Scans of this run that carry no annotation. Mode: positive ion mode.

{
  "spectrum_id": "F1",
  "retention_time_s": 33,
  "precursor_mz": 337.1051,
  "mz_values": [86.095,98.063,127.087,132.051,146.008,156.889,167.118,191.942,192.070,195.123,196.077,203.080,206.088,212.140,222.889,237.139,245.124,248.064,272.807,288.129,296.063,308.971,319.169,327.150,331.058,331.227,337.105],
  "intensity_values": [4,7,12,4,4,4,5,4,3,5,4,4,5,4,4,10,3,4,3,4,5,3,3,7,4,4,100]
}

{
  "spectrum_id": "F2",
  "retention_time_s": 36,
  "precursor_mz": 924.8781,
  "mz_values": [109.024,126.056,138.054,144.063,144.080,186.081,188.085,200.126,200.147,204.087,205.063,205.092,234.059,236.100,327.088,347.198,366.149,398.105,450.019,455.188,455.218,497.073,503.190,538.654,581.141,619.523,633.196,657.987,696.324,736.175,764.782,781.742,784.040,873.375,922.009,922.995],
  "intensity_values": [6,44,26,11,10,33,9,8,6,100,10,21,7,6,6,9,21,8,7,6,13,7,6,9,6,11,8,6,6,7,7,6,6,9,26,8]
}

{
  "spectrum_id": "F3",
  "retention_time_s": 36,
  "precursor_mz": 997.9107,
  "mz_values": [126.056,138.055,146.039,167.038,168.069,186.076,192.066,201.136,204.086,205.092,229.136,269.096,274.119,293.082,347.198,355.180,357.173,366.143,383.153,384.154,395.199,449.181,553.349,574.598,591.513,621.771,642.279,690.768,705.961,720.831,736.307,770.489,801.155,825.580,839.701,857.233],
  "intensity_values": [33,27,5,5,18,27,5,6,100,18,5,7,5,4,10,4,5,9,4,6,6,6,5,5,4,5,5,5,5,4,4,4,5,6,4,6]
}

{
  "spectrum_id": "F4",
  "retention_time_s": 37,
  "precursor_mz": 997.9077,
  "mz_values": [104.070,126.055,138.054,139.060,144.055,156.068,168.066,171.083,204.088,205.091,222.098,237.104,255.039,265.097,271.070,274.085,299.198,314.150,339.178,347.196,366.128,475.563,523.245,538.912,550.275,552.618,554.125,565.271,650.782,660.298,682.451,688.023,731.000,749.312,866.335,899.284],
  "intensity_values": [5,22,12,7,6,5,27,4,100,9,4,4,4,4,5,10,6,6,5,5,10,5,5,6,4,4,5,7,4,4,4,5,5,6,5,4]
}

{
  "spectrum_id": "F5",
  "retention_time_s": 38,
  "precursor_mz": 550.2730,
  "mz_values": [86.092,98.058,126.055,127.063,138.055,138.092,144.067,155.117,200.141,201.143,204.088,228.135,239.103,266.111,274.090,284.152,288.158,292.102,295.132,297.955,312.155,329.190,331.170,337.108,347.141,347.192,348.199,368.086,431.210,444.247,451.298,500.075,532.258,533.664,544.183,550.273],
  "intensity_values": [6,6,44,6,5,6,14,9,19,10,25,39,33,7,13,7,6,8,6,6,9,18,8,11,7,100,10,7,29,6,7,7,10,6,7,74]
}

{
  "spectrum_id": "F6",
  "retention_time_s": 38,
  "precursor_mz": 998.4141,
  "mz_values": [126.056,138.059,139.063,144.075,186.081,200.139,204.087,205.089,234.126,238.875,272.138,276.141,313.160,346.067,350.164,354.909,373.163,385.143,405.944,453.097,487.170,514.251,539.334,544.197,550.271,592.279,593.060,637.060,677.944,681.982,682.528,768.948,795.014,854.890,893.343,918.892],
  "intensity_values": [9,11,6,4,21,5,100,4,4,4,4,4,4,4,5,5,5,4,4,7,4,6,4,4,5,4,5,4,4,4,6,4,4,4,4,4]
}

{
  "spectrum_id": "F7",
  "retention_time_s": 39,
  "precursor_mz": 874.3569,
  "mz_values": [126.053,127.061,138.053,170.973,183.107,186.071,204.045,204.088,274.091,324.155,333.149,354.184,365.102,366.145,387.954,405.882,418.954,469.224,471.963,477.916,485.051,492.909,509.230,522.600,548.047,559.237,569.249,582.973,614.250,656.817,680.418,725.906,747.359,751.991,778.026,872.391],
  "intensity_values": [28,5,12,6,5,12,5,100,5,6,5,6,5,16,5,5,6,6,5,5,5,7,7,5,6,5,5,5,5,5,6,7,5,6,5,5]
}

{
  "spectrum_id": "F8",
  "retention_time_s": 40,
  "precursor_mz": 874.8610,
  "mz_values": [126.054,138.054,140.999,168.066,169.068,175.087,186.078,196.016,204.087,206.096,230.124,246.103,246.152,251.999,256.066,318.849,348.139,366.136,367.095,392.188,489.811,530.540,555.831,569.231,569.664,578.402,586.915,607.658,620.566,669.612,698.653,707.383,751.259,752.432,759.573,828.169],
  "intensity_values": [7,15,5,10,6,6,12,6,100,5,6,5,8,4,6,6,5,9,5,5,6,5,6,6,4,5,4,6,7,5,5,7,7,5,6,8]
}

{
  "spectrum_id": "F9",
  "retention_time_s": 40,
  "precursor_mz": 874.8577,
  "mz_values": [126.053,138.053,168.080,186.075,187.115,204.057,204.087,246.140,300.882,308.136,355.156,366.143,413.927,442.908,450.224,478.991,505.059,507.433,541.944,545.118,549.602,570.893,577.168,591.449,598.023,608.511,622.011,652.279,661.724,662.466,687.467,742.421,743.714,746.224,802.717,858.619],
  "intensity_values": [16,19,13,14,7,10,100,9,12,9,6,8,8,6,7,7,11,8,7,7,7,7,6,9,6,6,7,7,8,7,10,7,7,7,7,7]
}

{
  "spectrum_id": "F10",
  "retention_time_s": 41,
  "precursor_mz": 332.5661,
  "mz_values": [85.029,97.028,104.054,105.036,123.055,124.042,124.060,134.097,136.062,140.068,141.003,141.075,144.065,148.064,149.061,150.068,158.929,187.112,192.054,196.145,201.125,208.054,219.023,229.193,242.147,261.037,264.916,279.057,287.023,289.936,307.958],
  "intensity_values": [4,7,5,7,17,8,9,8,44,9,7,6,6,5,100,5,6,7,6,6,7,4,4,4,5,8,5,5,8,4,7]
}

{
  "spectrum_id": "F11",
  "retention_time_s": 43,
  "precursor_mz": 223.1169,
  "mz_values": [95.083,103.052,109.104,118.072,119.072,120.009,120.078,131.075,138.038,143.073,148.116,149.051,149.136,158.097,159.017,159.078,159.101,160.031,163.104,164.075,165.057,176.108,176.985,177.110,178.107,179.126,180.913,187.121,188.072,188.128,189.972,203.995,218.975,223.115],
  "intensity_values": [2,4,2,5,5,2,4,2,2,7,3,3,2,22,3,4,4,3,3,3,3,100,2,8,2,3,3,7,2,3,4,3,4,3]
}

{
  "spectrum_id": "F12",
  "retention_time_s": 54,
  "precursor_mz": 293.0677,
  "mz_values": [107.050,115.022,116.076,116.985,121.064,122.067,124.031,136.065,138.026,140.068,147.042,165.036,166.088,180.046,181.013,182.046,185.070,193.015,193.038,195.037,197.010,202.041,203.048,211.030,212.049,217.044,224.038,228.044,228.075,237.106,243.044,250.975,251.036,257.044,275.164,285.083],
  "intensity_values": [6,6,7,5,10,5,14,8,25,6,15,7,5,8,5,8,7,20,10,5,9,100,7,12,8,6,7,8,5,6,17,9,5,15,6,7]
}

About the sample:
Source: Homo sapiens
Instrument: impact
Preparation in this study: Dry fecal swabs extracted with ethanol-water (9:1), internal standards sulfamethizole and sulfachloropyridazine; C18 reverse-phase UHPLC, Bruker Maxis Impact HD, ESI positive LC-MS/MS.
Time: day 0
Material: feces
Clinical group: healthy
Method: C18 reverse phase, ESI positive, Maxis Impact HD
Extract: ethanol-water (9:1)
Data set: Malawi Legume Study
Keywords: Stool, metabolomics
